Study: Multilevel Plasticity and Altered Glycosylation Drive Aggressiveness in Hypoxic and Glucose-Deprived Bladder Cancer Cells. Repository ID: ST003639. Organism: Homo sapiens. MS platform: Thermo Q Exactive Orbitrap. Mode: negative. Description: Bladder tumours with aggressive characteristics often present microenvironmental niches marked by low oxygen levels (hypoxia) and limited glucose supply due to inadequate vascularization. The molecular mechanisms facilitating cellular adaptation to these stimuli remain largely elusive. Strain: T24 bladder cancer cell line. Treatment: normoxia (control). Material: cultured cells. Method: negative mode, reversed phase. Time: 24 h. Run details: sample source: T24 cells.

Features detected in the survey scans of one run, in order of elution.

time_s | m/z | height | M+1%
81 | 160.835 | 2.0e5 | -
81 | 315.835 | 1.1e5 | -
81 | 317.831 | 8.1e4 | -
81 | 256.938 | 8.0e4 | -
82 | 101.023 | 3.1e5 | -
82 | 285.074 | 2.1e5 | -
82 | 144.869 | 1.2e5 | -
82 | 172.962 | 9.7e4 | -
82 | 160.851 | 7.6e4 | -
82 | 173.104 | 7.5e4 | -
83 | 193.816 | 5.1e5 | -
83 | 102.956 | 5.0e5 | -
83 | 224.827 | 2.6e5 | -
83 | 171.871 | 1.5e5 | -
83 | 71.013 | 1.2e5 | -
83 | 254.854 | 1.1e5 | -
83 | 160.789 | 1.0e5 | -
83 | 142.951 | 9.5e4 | -
83 | 145.880 | 8.9e4 | -
83 | 138.920 | 7.6e4 | -
83 | 181.938 | 7.1e4 | -
85 | 219.846 | 6.4e5 | -
85 | 177.845 | 5.7e5 | -
85 | 179.842 | 5.6e5 | -
85 | 222.830 | 2.8e5 | -
85 | 165.844 | 2.0e5 | -
85 | 160.862 | 1.1e5 | -
85 | 208.837 | 9.5e4 | -
85 | 185.878 | 8.8e4 | -
85 | 164.947 | 7.3e4 | -
85 | 188.853 | 6.7e4 | -
86 | 211.831 | 1.6e5 | -
86 | 206.840 | 1.2e5 | -
86 | 127.881 | 9.5e4 | -
86 | 298.071 | 7.1e4 | -
87 | 198.075 | 7.0e5 | -
87 | 255.961 | 6.2e5 | -
87 | 260.046 | 5.3e5 | -
87 | 218.067 | 4.1e5 | -
87 | 257.958 | 4.0e5 | -
87 | 250.017 | 3.0e5 | -
87 | 188.046 | 2.4e5 | -
87 | 267.987 | 2.4e5 | -
87 | 275.011 | 2.3e5 | -
87 | 218.062 | 1.9e5 | -
87 | 290.930 | 1.8e5 | -
87 | 275.022 | 1.7e5 | -
87 | 292.927 | 1.7e5 | -
87 | 344.006 | 1.5e5 | -
87 | 282.980 | 1.4e5 | -
87 | 168.875 | 1.4e5 | -
87 | 264.068 | 1.3e5 | -
87 | 327.990 | 1.3e5 | -
87 | 293.009 | 1.1e5 | -
87 | 277.862 | 1.0e5 | -
87 | 264.993 | 9.8e4 | -
87 | 328.034 | 9.1e4 | -
87 | 254.953 | 8.9e4 | -
89 | 330.070 | 5.7e5 | -
89 | 206.915 | 5.3e5 | -
89 | 204.994 | 4.4e5 | -
89 | 312.096 | 4.1e5 | -
89 | 365.052 | 4.1e5 | -
89 | 302.067 | 4.0e5 | -
89 | 305.048 | 3.8e5 | -
89 | 335.062 | 3.1e5 | -
89 | 318.062 | 2.9e5 | -
89 | 216.945 | 2.4e5 | -
89 | 174.978 | 2.4e5 | -
89 | 325.033 | 2.2e5 | -
89 | 200.972 | 1.9e5 | -
89 | 391.940 | 1.8e5 | -
89 | 241.885 | 1.7e5 | -
89 | 73.028 | 1.6e5 | -
89 | 236.979 | 1.5e5 | -
89 | 392.946 | 1.5e5 | -
89 | 201.997 | 1.4e5 | -
89 | 208.913 | 1.4e5 | -
89 | 190.943 | 1.3e5 | -
89 | 279.858 | 1.2e5 | -
89 | 99.008 | 1.1e5 | -
89 | 185.006 | 1.0e5 | -
89 | 162.784 | 9.7e4 | -
89 | 333.978 | 8.2e4 | -
89 | 123.008 | 7.5e4 | -
91 | 174.865 | 2.6e5 | -
91 | 216.899 | 1.4e5 | -
91 | 227.895 | 8.6e4 | -
91 | 218.036 | 6.6e4 | -
93 | 161.045 | 2.2e5 | -
93 | 195.898 | 6.2e4 | -
93 | 169.087 | 6.0e4 | -
94 | 125.035 | 2.4e5 | -
94 | 143.883 | 1.5e5 | -
94 | 214.892 | 1.4e5 | -
94 | 191.867 | 1.3e5 | -
94 | 178.904 | 1.2e5 | -
94 | 246.849 | 6.4e4 | -
94 | 171.904 | 4.6e4 | -
95 | 235.927 | 3.1e5 | -
95 | 179.903 | 2.8e5 | -
95 | 219.078 | 2.1e5 | -
95 | 212.939 | 1.5e5 | -
95 | 219.863 | 1.5e5 | -
95 | 226.824 | 1.2e5 | -
95 | 144.066 | 1.1e5 | -
95 | 135.946 | 9.4e4 | -
95 | 206.861 | 7.7e4 | -
95 | 223.840 | 7.0e4 | -
95 | 185.939 | 5.3e4 | -
96 | 182.897 | 5.6e5 | -
96 | 281.856 | 1.5e5 | -
96 | 216.890 | 8.0e4 | -
96 | 213.874 | 7.7e4 | -
96 | 218.896 | 7.4e4 | -
96 | 218.931 | 6.6e4 | -
96 | 140.917 | 6.2e4 | -
96 | 249.862 | 5.7e4 | -
98 | 232.915 | 1.3e5 | -
98 | 248.910 | 1.2e5 | -
98 | 242.917 | 7.7e4 | -
98 | 307.774 | 6.1e4 | -
98 | 310.932 | 6.1e4 | -
99 | 225.002 | 3.5e5 | -
99 | 148.949 | 3.2e5 | -
99 | 252.997 | 1.7e5 | -
99 | 264.883 | 1.6e5 | -
99 | 232.859 | 1.3e5 | -
99 | 263.890 | 9.8e4 | -
99 | 142.875 | 8.1e4 | -
99 | 153.912 | 7.4e4 | -
99 | 128.959 | 7.2e4 | -
100 | 229.875 | 4.9e5 | -
100 | 297.828 | 2.4e5 | -
100 | 103.039 | 2.0e5 | -
100 | 306.774 | 1.5e5 | -
100 | 308.771 | 1.5e5 | -
100 | 152.904 | 1.4e5 | -
100 | 287.800 | 1.4e5 | -
100 | 288.807 | 1.2e5 | -
100 | 299.825 | 8.3e4 | -
100 | 378.847 | 8.1e4 | -
100 | 375.845 | 7.9e4 | -
100 | 127.039 | 6.6e4 | -
100 | 302.827 | 6.1e4 | -
102 | 275.881 | 1.7e5 | -
102 | 163.941 | 1.5e5 | -
102 | 196.944 | 1.1e5 | -
102 | 191.862 | 5.8e4 | -
103 | 131.034 | 4.7e5 | -
103 | 187.852 | 1.0e5 | -
103 | 204.864 | 9.7e4 | -
103 | 358.975 | 7.3e4 | -
103 | 189.849 | 6.1e4 | -
104 | 159.878 | 6.3e5 | -
104 | 289.946 | 6.0e5 | -
104 | 147.045 | 5.4e5 | -
104 | 284.002 | 4.8e5 | -
104 | 222.031 | 4.4e5 | -
104 | 161.875 | 4.2e5 | -
104 | 252.047 | 3.7e5 | -
104 | 172.830 | 3.5e5 | -
104 | 190.051 | 3.4e5 | -
104 | 207.078 | 3.3e5 | -
104 | 301.971 | 3.1e5 | -
104 | 130.874 | 1.8e5 | -
104 | 240.856 | 1.3e5 | -
104 | 178.986 | 1.2e5 | -
104 | 178.970 | 9.6e4 | -
104 | 162.846 | 7.5e4 | -
104 | 277.878 | 7.4e4 | -
104 | 187.792 | 7.1e4 | -
104 | 208.098 | 6.1e4 | -
106 | 234.856 | 8.7e4 | -
106 | 142.868 | 7.4e4 | -
106 | 315.805 | 6.8e4 | -
107 | 357.090 | 2.2e5 | -
107 | 246.927 | 9.1e4 | -
107 | 295.906 | 8.1e4 | -
107 | 290.805 | 7.5e4 | -
108 | 272.024 | 3.9e5 | -
108 | 286.092 | 3.3e5 | -
108 | 318.029 | 2.2e5 | -
108 | 260.971 | 5.8e4 | -
110 | 316.081 | 3.6e5 | -
110 | 224.921 | 2.1e5 | -
110 | 88.039 | 1.7e5 | -
110 | 165.041 | 7.3e4 | -
110 | 270.913 | 6.5e4 | -
110 | 336.881 | 6.5e4 | -
111 | 124.885 | 1.2e5 | -
111 | 226.862 | 8.4e4 | -
111 | 187.854 | 8.3e4 | -
111 | 437.815 | 7.7e4 | -
111 | 187.929 | 7.3e4 | -
111 | 210.868 | 7.1e4 | -
111 | 302.827 | 4.8e4 | -
112 | 307.857 | 6.2e5 | -
112 | 291.885 | 3.4e5 | -
112 | 226.928 | 3.3e5 | -
